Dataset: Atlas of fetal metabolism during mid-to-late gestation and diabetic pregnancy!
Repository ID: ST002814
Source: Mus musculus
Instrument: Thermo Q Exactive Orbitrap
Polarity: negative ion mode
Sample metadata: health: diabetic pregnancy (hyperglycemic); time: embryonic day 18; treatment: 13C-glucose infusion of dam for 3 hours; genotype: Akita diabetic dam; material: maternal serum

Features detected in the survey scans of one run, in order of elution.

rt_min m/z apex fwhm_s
16.10 160.948 3.4e4 144
16.10 316.892 3.3e4 42
16.10 182.981 3.1e4 21
16.10 260.922 2.9e4 53
16.10 548.793 2.5e4 18
16.10 418.846 2.4e4 18
16.10 437.823 2.1e4 46
16.16 310.876 1.7e5 35
16.16 350.869 1.3e5 28
16.16 377.981 5.5e4 46
16.16 370.871 5.4e4 28
16.16 300.915 4.9e4 35
16.16 335.881 4.8e4 18
16.16 429.835 4.4e4 14
16.16 330.879 4.3e4 32
16.16 482.822 4.1e4 39
16.16 448.835 3.8e4 25
16.16 343.869 3.4e4 28
16.16 396.850 2.5e4 21
16.16 449.833 2.3e4 14
16.16 382.864 2.2e4 35
16.16 454.837 2.2e4 28
16.16 483.945 1.8e4 25
16.16 348.871 1.7e4 32
16.22 416.840 1.2e5 21
16.22 456.833 7.1e4 14
16.22 421.848 5.6e4 14
16.22 388.863 5.1e4 14
16.22 436.843 4.7e4 17
16.22 522.803 4.6e4 14
16.22 441.844 4.5e4 11
16.22 434.853 3.8e4 14
16.22 318.887 3.6e4 11
16.22 500.823 2.7e4 14
16.22 417.974 2.6e4 35
16.22 94.954 2.0e4 27
16.22 101.979 2.0e4 24
16.28 182.937 1.2e5 50
16.28 373.883 9.8e4 13
16.28 182.956 8.4e4 98
16.28 384.874 7.5e4 13
16.28 399.868 6.3e4 14
16.28 417.860 5.4e4 13
16.28 320.901 4.7e4 14
16.28 628.767 4.2e4 14
16.28 353.887 3.4e4 14
16.28 540.817 3.4e4 14
16.28 432.857 3.4e4 14
16.28 406.868 3.3e4 14
16.28 311.167 2.7e4 312
16.28 588.788 2.5e4 21
16.28 94.969 2.2e4 35
16.33 182.955 8.2e4 160
16.33 452.850 6.1e4 17
16.33 158.125 2.6e4 280
16.38 93.033 3.2e4 388
16.38 249.148 2.0e4 332
16.44 134.984 1.6e5 36
16.44 683.436 1.6e5 26
16.44 860.042 1.4e5 13
16.44 789.400 1.3e5 26
16.44 182.898 1.2e5 52
16.44 838.053 1.1e5 20
16.44 739.255 3.8e4 13
16.50 188.867 5.9e5 26
16.50 754.078 1.6e5 26
16.50 767.411 1.5e5 26
16.50 182.895 8.6e4 40
16.55 166.931 2.6e5 32
16.55 266.928 2.1e5 29
16.55 184.937 1.5e5 19
16.55 162.951 1.3e5 29
16.55 438.863 1.2e5 23
16.55 895.364 7.5e4 17
16.61 122.970 5.7e5 29
16.61 100.957 5.0e5 23
16.61 166.978 3.6e5 16
16.61 166.898 2.3e5 29
16.61 150.961 2.1e5 29
16.61 131.966 1.9e5 26
16.61 315.400 1.6e5 13
16.61 372.891 1.4e5 23
16.61 140.982 1.2e5 23
16.61 866.713 1.2e5 23
16.61 180.925 1.1e5 22
16.61 769.767 1.1e5 16
16.61 272.969 8.3e4 19
16.66 293.918 6.1e5 22
16.66 654.785 6.0e5 19
16.66 908.703 5.7e5 16
16.66 590.811 5.6e5 16
16.66 147.961 5.2e5 29
16.66 303.908 4.8e5 16
16.66 294.920 4.7e5 22
16.66 359.890 4.6e5 22
16.66 791.736 4.5e5 23
16.66 188.945 4.4e5 22
16.66 449.859 4.2e5 19
16.66 204.969 3.8e5 22
16.66 100.988 3.8e5 26
16.66 270.941 3.7e5 22
16.66 802.739 3.7e5 19
16.66 164.976 3.7e5 22
16.66 188.949 3.6e5 22
16.66 758.749 3.5e5 16
16.66 256.925 3.4e5 22
16.66 294.916 3.3e5 19
16.66 166.934 3.3e5 26
16.66 190.953 3.3e5 22
16.66 383.887 3.2e5 19
16.66 188.973 3.1e5 16
16.66 400.776 3.1e5 16
16.66 707.766 3.1e5 13
16.66 844.719 3.0e5 23
16.66 182.987 2.9e5 29
16.66 334.916 2.9e5 22
16.66 294.767 2.9e5 22
16.66 166.948 2.7e5 16
16.66 376.905 2.4e5 19
16.66 760.749 2.4e5 16
16.66 91.637 2.2e5 13
16.66 897.700 2.2e5 26
16.66 334.732 2.1e5 22
16.66 780.757 2.1e5 16
16.66 184.940 2.1e5 29
16.66 643.793 2.1e5 16
16.66 732.089 1.9e5 26
16.66 100.989 1.9e5 23
16.66 334.921 1.9e5 13
16.66 568.830 1.9e5 19
16.66 183.023 1.8e5 29
16.66 983.667 1.7e5 16
16.66 362.889 1.7e5 19
16.66 431.866 1.7e5 19
16.66 165.013 1.7e5 22
16.66 416.897 1.7e5 16
16.66 296.918 1.7e5 16
16.66 719.259 1.6e5 16
16.66 199.954 1.6e5 23
16.66 100.217 1.4e5 16
16.66 144.954 1.4e5 26
16.66 321.913 1.4e5 22
16.66 145.019 1.3e5 13
16.66 205.005 1.3e5 22
16.66 294.971 1.2e5 13
16.66 84.989 1.2e5 22
16.66 79.863 1.2e5 13
16.66 248.995 1.2e5 13
16.66 366.883 1.2e5 19
16.66 402.882 1.2e5 16
16.66 313.060 1.1e5 19
16.66 482.869 1.1e5 13
16.66 99.005 1.0e5 19
16.66 306.920 8.9e4 26
16.66 312.851 8.8e4 16
16.66 555.822 8.6e4 16
16.66 166.970 8.2e4 23
16.71 228.896 5.3e5 16
16.71 771.739 5.3e5 29
16.71 389.875 5.2e5 16
16.71 122.971 5.1e5 19
16.71 738.753 4.9e5 29
16.71 601.803 3.8e5 16
16.71 124.000 3.7e5 29
16.71 399.882 3.6e5 19
16.71 228.956 3.5e5 22
16.71 613.296 3.2e5 13
16.71 462.866 3.2e5 22
16.71 250.939 3.1e5 22
16.71 122.948 3.1e5 16
16.71 696.774 3.1e5 26
16.71 122.973 3.0e5 19
16.71 200.956 2.9e5 39
16.71 81.989 2.8e5 22
16.71 310.934 2.8e5 26
16.71 270.978 2.8e5 22
16.71 228.884 2.7e5 13
16.71 228.978 2.5e5 19
16.71 580.309 2.3e5 16
16.71 205.964 2.3e5 16
16.71 228.907 2.3e5 19
16.71 560.313 2.2e5 13
16.71 877.703 2.2e5 26
16.71 666.277 2.1e5 16
16.71 140.932 2.0e5 26
16.71 202.951 1.9e5 22
16.71 621.812 1.9e5 13
16.71 228.950 1.9e5 16
16.71 140.959 1.7e5 29
16.71 271.937 1.7e5 16
16.71 749.758 1.7e5 26
16.71 139.992 1.7e5 19
16.71 180.959 1.6e5 22
16.71 674.794 1.6e5 16
16.71 162.938 1.5e5 23
16.71 163.992 1.4e5 29
16.71 73.726 1.4e5 16
16.71 290.931 1.4e5 16
16.71 99.041 1.4e5 26
16.71 332.899 1.4e5 29
16.71 168.971 1.2e5 26
16.71 83.724 1.2e5 19
16.71 246.897 1.2e5 16
16.71 292.907 1.0e5 23
16.71 149.977 9.8e4 23
16.71 129.090 6.7e4 36
16.77 229.024 5.8e5 19
16.77 620.781 5.4e5 13
16.77 122.952 5.3e5 23
16.77 122.962 5.2e5 29
16.77 101.011 5.1e5 29
16.77 228.841 4.5e5 23
16.77 567.799 4.2e5 13
16.77 100.987 3.9e5 29
16.77 166.980 3.6e5 13
16.77 673.762 3.1e5 13
16.77 162.981 2.7e5 26
16.77 167.014 2.5e5 29
16.77 122.960 2.5e5 26
16.77 206.980 2.5e5 26
16.77 140.994 2.4e5 26
16.77 335.060 2.4e5 16
16.77 401.083 2.3e5 23
16.77 461.836 2.0e5 13
16.77 163.015 1.9e5 29
16.77 207.029 1.8e5 26
16.77 206.870 1.7e5 26
16.77 100.970 1.6e5 26
16.77 141.022 1.6e5 29
16.77 185.034 1.5e5 29
16.77 144.993 1.4e5 26
16.77 143.990 1.3e5 19
16.77 115.002 1.1e5 275
16.77 144.956 1.0e5 29
16.77 144.928 9.4e4 26
16.82 100.958 4.4e5 26
16.82 302.889 4.4e5 13
16.82 409.355 3.0e5 13
16.82 143.031 1.2e5 33
16.82 166.941 8.5e4 19
16.87 293.897 6.0e5 13
16.87 253.905 5.1e5 13
16.87 204.879 2.7e5 13
16.87 290.892 2.4e5 13
16.87 204.835 2.2e5 10
16.87 138.896 1.5e5 23
16.87 100.990 1.1e5 36
16.93 368.840 5.0e5 13
16.93 266.913 4.4e5 13
16.93 146.985 1.2e5 29
16.93 182.997 1.2e5 39
16.93 224.921 7.9e4 30
16.98 384.814 4.8e5 13
16.98 564.717 4.7e5 10
16.98 306.866 4.6e5 13
16.98 466.759 4.4e5 10
16.98 244.930 3.9e5 16
16.98 202.939 3.5e5 16
16.98 269.879 3.4e5 13
16.98 360.834 2.9e5 17
16.98 138.921 2.6e5 16
16.98 520.727 2.6e5 10
16.98 138.957 2.6e5 17
16.98 158.948 2.5e5 16
16.98 406.822 2.4e5 13
16.98 220.973 1.5e5 13
16.98 163.935 1.4e5 17
16.98 181.946 1.3e5 16
16.98 325.845 1.1e5 16
16.98 216.930 9.0e4 13
16.98 180.950 8.7e4 13
16.98 115.002 7.2e4 30
16.98 220.796 7.1e4 20
17.04 116.943 5.8e5 20
17.04 400.788 4.8e5 13
17.04 482.733 4.5e5 13
17.04 580.691 4.5e5 13
17.04 504.780 4.4e5 13
17.04 285.853 4.1e5 16
17.04 542.735 2.6e5 13
17.04 284.884 2.6e5 13
17.04 203.907 2.6e5 16
17.04 618.647 2.5e5 10
17.04 444.778 2.4e5 13
17.04 376.808 2.3e5 13
17.04 582.689 1.8e5 17
17.04 642.692 1.8e5 13
17.04 194.906 1.7e5 16
17.04 341.819 1.7e5 13
17.04 160.954 1.4e5 17
17.04 544.734 1.4e5 20
17.04 362.793 1.3e5 10
17.04 384.840 1.3e5 16
17.04 536.701 1.3e5 10
17.04 224.882 1.2e5 13
17.04 287.851 1.1e5 13
17.04 240.894 1.1e5 13
17.04 482.798 8.1e4 13
17.04 119.000 7.1e4 20
17.09 116.924 5.9e5 13
17.09 422.796 5.9e5 16
17.09 115.974 4.8e5 23
17.09 558.709 4.4e5 13
17.09 498.707 4.4e5 13
17.09 116.953 4.3e5 16
17.09 460.751 4.1e5 13
17.09 596.665 3.8e5 17
17.09 416.762 3.8e5 13
17.09 116.962 3.8e5 27
17.09 498.772 3.7e5 17
17.09 658.665 3.4e5 13
17.09 620.710 3.4e5 13
17.09 98.947 3.1e5 23
17.09 141.972 2.9e5 27
17.09 522.751 2.7e5 13
17.09 97.982 2.6e5 27
17.09 116.961 2.4e5 20
17.09 236.762 2.3e5 13
17.09 236.870 2.3e5 17
17.09 160.895 2.2e5 13
17.09 236.818 2.1e5 20
17.09 116.975 2.1e5 17
17.09 598.663 2.0e5 13
17.09 198.831 2.0e5 20
17.09 72.951 2.0e5 17
17.09 160.924 1.9e5 20
17.09 198.871 1.9e5 17
17.09 72.961 1.7e5 10
17.09 622.707 1.7e5 17
17.09 134.968 1.7e5 27
17.09 154.862 1.6e5 20
17.09 696.621 1.6e5 13
17.09 202.900 1.6e5 20
17.09 116.964 1.6e5 27
17.09 680.648 1.6e5 13
17.09 500.770 1.6e5 13
17.09 154.892 1.6e5 23
17.09 634.620 1.5e5 13
17.09 660.664 1.4e5 13
17.09 378.767 1.4e5 13
17.09 198.912 1.4e5 20
17.09 220.801 1.3e5 13
17.09 280.849 1.1e5 17
17.09 720.665 1.1e5 13
17.09 182.909 1.1e5 17
17.09 500.706 1.0e5 17
17.09 197.920 9.3e4 17
17.09 758.621 9.2e4 13
17.09 141.953 9.2e4 17
17.09 698.619 8.8e4 13
17.09 734.576 8.6e4 13
17.09 100.963 8.2e4 20
17.09 115.015 7.3e4 17
17.09 160.939 7.1e4 23
17.09 74.972 6.5e4 23
17.09 720.601 5.5e4 17
17.09 114.979 5.0e4 20
17.15 177.930 5.7e5 20
17.15 242.894 5.4e5 20
17.15 240.856 5.2e5 20
17.15 636.683 4.6e5 13
17.15 360.860 4.4e5 20
17.15 574.683 4.0e5 17
17.15 301.827 3.8e5 20
17.15 514.681 3.5e5 17
17.15 674.639 3.4e5 17
17.15 432.736 3.3e5 17
17.15 340.811 2.9e5 20
17.15 612.639 2.6e5 13
17.15 392.782 2.4e5 13
17.15 638.682 2.4e5 17
17.15 576.681 2.2e5 17
17.15 174.923 2.0e5 20
17.15 440.767 1.8e5 17
17.15 598.728 1.8e5 17
17.15 296.822 1.7e5 13
17.15 401.782 1.6e5 17
17.15 159.964 1.5e5 23
17.15 676.637 1.5e5 17
17.15 303.825 1.4e5 13
17.15 159.005 1.4e5 23
17.15 712.595 1.4e5 14
17.15 357.793 1.2e5 13
17.15 219.881 1.2e5 13
17.15 158.910 1.1e5 17
17.15 179.909 1.1e5 20
17.15 714.593 1.1e5 10
17.15 650.594 1.1e5 10
17.15 179.928 9.8e4 13
17.15 363.827 9.7e4 17
17.15 240.862 9.4e4 17
17.15 310.837 9.1e4 13
17.15 97.963 8.8e4 20
17.15 738.638 7.6e4 14
17.15 600.726 7.2e4 13
17.15 302.856 7.1e4 14
17.15 478.724 6.8e4 13
17.15 796.576 5.7e4 13
17.15 340.828 5.7e4 17
17.15 678.638 5.4e4 17
